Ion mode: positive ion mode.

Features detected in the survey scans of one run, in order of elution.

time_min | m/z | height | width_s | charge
17.14 | 710.651 | 7.6e1 | 6 | -
17.14 | 660.491 | 5.7e1 | 6 | -
17.15 | 609.600 | 1.6e2 | 25 | -
17.15 | 635.602 | 1.5e2 | 3 | -
17.15 | 437.381 | 1.3e2 | 44 | -
17.15 | 436.385 | 1.2e2 | 22 | -
17.15 | 513.408 | 1.1e2 | 9 | -
17.15 | 655.567 | 1.0e2 | 5 | -
17.15 | 412.388 | 8.2e1 | 20 | -
17.15 | 754.652 | 8.0e1 | 7 | -
17.15 | 717.559 | 7.4e1 | 8 | -
17.15 | 761.593 | 6.6e1 | 4 | -
17.15 | 442.439 | 6.2e1 | 4 | -
17.15 | 528.545 | 5.7e1 | 22 | -
17.16 | 664.658 | 1.6e2 | 33 | -
17.16 | 512.410 | 1.5e2 | 41 | -
17.16 | 654.577 | 1.4e2 | 9 | -
17.16 | 502.433 | 1.3e2 | 6 | -
17.16 | 515.420 | 1.2e2 | 14 | -
17.16 | 637.627 | 1.2e2 | 7 | -
17.16 | 426.401 | 9.5e1 | 10 | -
17.16 | 738.640 | 9.2e1 | 9 | -
17.16 | 677.671 | 8.5e1 | 6 | -
17.16 | 456.439 | 8.3e1 | 6 | -
17.16 | 471.366 | 8.2e1 | 18 | -
17.16 | 406.337 | 7.2e1 | 11 | -
17.16 | 412.382 | 7.0e1 | 7 | -
17.16 | 313.240 | 6.2e1 | 7 | -
17.16 | 369.318 | 5.8e1 | 5 | -
17.16 | 667.682 | 5.2e1 | 7 | -
17.17 | 516.445 | 1.5e2 | 31 | -
17.17 | 623.613 | 1.5e2 | 4 | -
17.17 | 503.423 | 1.4e2 | 20 | -
17.17 | 688.660 | 1.4e2 | 13 | 1
17.17 | 583.478 | 1.0e2 | 9 | -
17.17 | 661.643 | 9.5e1 | 4 | -
17.17 | 429.314 | 9.4e1 | 9 | -
17.17 | 663.649 | 9.0e1 | 12 | -
17.17 | 354.292 | 7.8e1 | 5 | -
17.17 | 368.315 | 5.9e1 | 18 | -
17.17 | 598.516 | 1.4e2 | 3 | -
17.17 | 583.585 | 1.3e2 | 5 | -
17.17 | 671.570 | 1.3e2 | 7 | -
17.17 | 405.321 | 1.1e2 | 6 | -
17.17 | 651.655 | 8.5e1 | 11 | -
17.17 | 611.621 | 8.4e1 | 4 | -
17.17 | 541.551 | 7.6e1 | 5 | -
17.17 | 542.553 | 6.6e1 | 6 | -
17.17 | 525.410 | 6.3e1 | 5 | -
17.17 | 732.721 | 6.3e1 | 11 | -
17.17 | 785.624 | 4.6e1 | 4 | -
17.18 | 451.393 | 1.6e2 | 81 | -
17.18 | 467.422 | 1.5e2 | 7 | -
17.18 | 483.454 | 1.3e2 | 11 | -
17.18 | 689.548 | 1.2e2 | 9 | -
17.18 | 407.336 | 1.1e2 | 23 | -
17.18 | 686.647 | 1.1e2 | 4 | -
17.18 | 685.433 | 9.1e1 | 4 | -
17.18 | 435.369 | 8.9e1 | 16 | -
17.18 | 513.518 | 8.2e1 | 11 | -
17.18 | 675.657 | 7.7e1 | 4 | -
17.18 | 433.352 | 7.0e1 | 8 | -
17.18 | 442.432 | 7.0e1 | 12 | -
17.18 | 457.350 | 6.4e1 | 6 | -
17.19 | 599.514 | 1.5e2 | 15 | -
17.19 | 497.479 | 1.2e2 | 21 | -
17.19 | 680.474 | 1.0e2 | 5 | -
17.19 | 747.535 | 1.0e2 | 4 | 1
17.19 | 665.667 | 9.7e1 | 7 | -
17.19 | 651.534 | 7.7e1 | 6 | -
17.19 | 472.381 | 7.5e1 | 18 | -
17.19 | 427.402 | 5.9e1 | 9 | -
17.19 | 707.484 | 5.9e1 | 3 | -
17.19 | 774.590 | 5.3e1 | 4 | -
17.20 | 575.523 | 1.6e2 | 16 | -
17.20 | 709.529 | 1.4e2 | 5 | -
17.20 | 447.365 | 1.2e2 | 21 | -
17.20 | 380.327 | 1.0e2 | 43 | -
17.20 | 644.492 | 7.0e1 | 5 | -
17.20 | 371.272 | 6.7e1 | 2 | -
17.20 | 430.331 | 5.9e1 | 11 | -
17.20 | 577.382 | 5.8e1 | 5 | -
17.20 | 182.191 | 4.2e1 | 4 | -
17.21 | 598.524 | 1.6e2 | 4 | -
17.21 | 420.340 | 1.1e2 | 14 | -
17.21 | 652.551 | 9.5e1 | 9 | -
17.21 | 540.441 | 9.4e1 | 6 | -
17.21 | 458.363 | 5.7e1 | 6 | -
17.22 | 545.470 | 1.6e2 | 15 | -
17.22 | 678.671 | 1.5e2 | 5 | -
17.22 | 668.596 | 1.5e2 | 7 | -
17.22 | 423.355 | 1.1e2 | 12 | -
17.22 | 484.481 | 1.1e2 | 17 | -
17.22 | 455.409 | 1.1e2 | 4 | -
17.22 | 697.590 | 9.6e1 | 9 | -
17.22 | 718.683 | 8.9e1 | 4 | -
17.22 | 500.416 | 8.5e1 | 6 | -
17.22 | 706.700 | 8.5e1 | 5 | -
17.22 | 555.568 | 8.3e1 | 6 | -
17.22 | 354.289 | 6.6e1 | 4 | -
17.23 | 533.474 | 1.6e2 | 41 | -
17.23 | 481.447 | 1.3e2 | 3 | -
17.23 | 487.389 | 1.3e2 | 5 | -
17.23 | 712.619 | 1.3e2 | 4 | -
17.23 | 408.357 | 1.2e2 | 36 | -
17.23 | 513.417 | 1.1e2 | 3 | -
17.23 | 273.169 | 1.1e2 | 39 | -
17.23 | 470.458 | 1.0e2 | 4 | -
17.23 | 737.608 | 9.2e1 | 4 | -
17.23 | 383.334 | 8.9e1 | 49 | -
17.23 | 715.574 | 8.5e1 | 2 | -
17.23 | 528.544 | 8.5e1 | 3 | -
17.23 | 754.631 | 8.1e1 | 5 | -
17.23 | 434.375 | 7.9e1 | 10 | -
17.23 | 653.668 | 5.9e1 | 3 | -
17.23 | 402.297 | 5.4e1 | 4 | -
17.23 | 569.471 | 1.2e2 | 6 | -
17.23 | 663.639 | 1.1e2 | 5 | -
17.23 | 555.444 | 1.0e2 | 3 | -
17.23 | 611.512 | 9.8e1 | 9 | -
17.23 | 790.587 | 8.0e1 | 7 | 1
17.23 | 369.312 | 5.7e1 | 4 | -
17.23 | 398.371 | 5.5e1 | 8 | -
17.23 | 336.290 | 4.7e1 | 5 | -
17.24 | 450.400 | 1.5e2 | 91 | -
17.24 | 467.428 | 1.4e2 | 14 | -
17.24 | 405.321 | 1.0e2 | 4 | -
17.24 | 443.332 | 1.0e2 | 10 | -
17.24 | 595.480 | 9.6e1 | 7 | -
17.24 | 659.627 | 7.3e1 | 3 | -
17.24 | 428.412 | 6.2e1 | 6 | -
17.25 | 629.548 | 1.5e2 | 3 | -
17.25 | 543.457 | 1.5e2 | 10 | -
17.25 | 473.374 | 1.4e2 | 8 | -
17.25 | 635.613 | 1.4e2 | 6 | -
17.25 | 439.390 | 1.3e2 | 15 | -
17.25 | 726.626 | 1.0e2 | 5 | -
17.25 | 499.501 | 7.1e1 | 4 | -
17.26 | 686.637 | 1.5e2 | 4 | -
17.26 | 613.534 | 1.3e2 | 6 | -
17.26 | 611.615 | 1.0e2 | 5 | -
17.26 | 616.457 | 9.6e1 | 5 | -
17.26 | 409.356 | 8.0e1 | 17 | -
17.26 | 688.197 | 8.0e1 | 9 | -
17.26 | 313.240 | 7.5e1 | 12 | -
17.26 | 647.501 | 6.2e1 | 4 | -
17.26 | 701.212 | 4.5e1 | 3 | -
17.27 | 485.385 | 1.6e2 | 31 | -
17.27 | 652.660 | 1.5e2 | 17 | -
17.27 | 682.609 | 1.2e2 | 3 | -
17.27 | 699.206 | 1.1e2 | 6 | -
17.27 | 693.693 | 7.8e1 | 6 | -
17.27 | 553.444 | 7.4e1 | 6 | -
17.27 | 617.474 | 7.0e1 | 4 | -
17.27 | 761.594 | 6.0e1 | 4 | -
17.28 | 637.621 | 1.4e2 | 4 | -
17.28 | 453.412 | 1.3e2 | 13 | -
17.28 | 474.399 | 1.2e2 | 21 | -
17.28 | 707.509 | 6.2e1 | 5 | -
17.28 | 369.320 | 5.8e1 | 7 | -
17.28 | 676.654 | 1.6e2 | 6 | -
17.28 | 624.631 | 1.6e2 | 5 | -
17.28 | 721.566 | 9.1e1 | 9 | -
17.28 | 660.493 | 6.2e1 | 4 | -
17.28 | 402.291 | 5.9e1 | 6 | -
17.29 | 698.210 | 1.5e2 | 9 | -
17.29 | 690.670 | 1.5e2 | 13 | 1
17.29 | 489.409 | 1.4e2 | 20 | -
17.29 | 436.388 | 1.3e2 | 34 | -
17.29 | 439.396 | 1.3e2 | 32 | -
17.29 | 501.408 | 1.2e2 | 11 | -
17.29 | 699.217 | 1.1e2 | 5 | -
17.29 | 420.348 | 1.1e2 | 13 | -
17.29 | 661.630 | 1.1e2 | 11 | -
17.29 | 394.340 | 1.1e2 | 31 | -
17.29 | 417.312 | 1.0e2 | 30 | -
17.29 | 624.531 | 1.0e2 | 6 | -
17.29 | 460.382 | 9.2e1 | 12 | -
17.29 | 381.317 | 8.6e1 | 3 | -
17.29 | 542.555 | 6.6e1 | 15 | -
17.29 | 406.334 | 6.6e1 | 6 | -
17.29 | 577.381 | 5.2e1 | 6 | -
17.29 | 703.688 | 5.1e1 | 8 | -
17.30 | 684.608 | 1.5e2 | 6 | -
17.30 | 449.381 | 1.4e2 | 60 | -
17.30 | 700.213 | 9.4e1 | 8 | -
17.30 | 720.699 | 7.3e1 | 3 | -
17.30 | 732.552 | 6.8e1 | 7 | -
17.30 | 428.420 | 5.7e1 | 4 | -
17.31 | 617.569 | 1.4e2 | 3 | -
17.31 | 541.544 | 9.4e1 | 27 | -
17.31 | 456.445 | 9.3e1 | 16 | -
17.31 | 724.639 | 8.9e1 | 9 | -
17.31 | 533.362 | 7.2e1 | 5 | -
17.32 | 468.445 | 1.6e2 | 6 | -
17.32 | 688.537 | 1.1e2 | 3 | -
17.33 | 411.362 | 8.9e1 | 29 | -
17.34 | 503.421 | 1.6e2 | 31 | -
17.34 | 481.444 | 1.5e2 | 3 | -
17.34 | 395.337 | 1.2e2 | 49 | -
